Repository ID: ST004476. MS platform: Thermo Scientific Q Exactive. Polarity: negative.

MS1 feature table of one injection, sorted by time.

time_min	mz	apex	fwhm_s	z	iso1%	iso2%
12.82	119.020	7.0e4	4	-	-	-
12.82	111.056	6.9e4	4	-	-	-
12.82	119.050	5.4e4	4	-	-	-
12.82	165.067	5.0e4	9	-	-	-
12.82	165.078	4.5e4	4	-	-	-
12.83	143.916	6.6e4	44	-	-	-
12.83	143.991	4.7e4	25	-	-	-
12.84	336.887	1.6e5	150	-	-	-
12.87	181.009	4.7e4	27	-	-	-
12.88	165.019	9.5e4	42	-	-	-
12.89	456.846	4.7e4	64	-	-	-
12.90	96.960	3.8e5	5	-	-	-
12.92	138.971	7.8e4	9	-	-	-
12.92	98.967	7.5e4	42	-	-	-
12.93	147.030	2.3e5	12	-	-	-
12.95	96.976	8.0e4	77	-	-	-
12.96	156.998	9.8e4	10	-	-	-
12.97	106.025	4.7e4	3	-	-	-
12.98	258.182	7.6e4	11	-	-	-
12.99	135.045	8.7e4	5	-	-	-
13.01	134.895	2.8e5	18	-	-	-
13.01	186.965	1.0e5	12	-	-	-
13.01	136.892	9.2e4	17	-	-	-
13.03	98.956	5.8e4	12	-	-	-
13.03	161.913	5.4e4	49	-	-	-
13.04	184.985	1.0e5	23	-	-	-
13.04	99.926	9.2e4	55	-	-	-
13.04	98.967	5.5e4	5	-	-	-
13.05	192.023	2.8e5	130	1	21	-
13.05	194.937	2.0e5	11	-	-	-
13.05	97.000	1.8e5	4	-	-	-
13.05	274.872	1.5e5	17	-	-	-
13.05	197.895	1.4e5	18	-	-	-
13.05	135.045	9.3e4	5	-	-	-
13.05	510.859	7.9e4	29	-	-	-
13.05	426.022	6.7e4	20	-	-	-
13.06	158.939	1.6e5	16	-	-	-
13.06	156.998	1.3e5	7	-	-	-
13.06	334.880	1.3e5	32	-	-	-
13.06	178.884	4.7e4	13	-	-	-
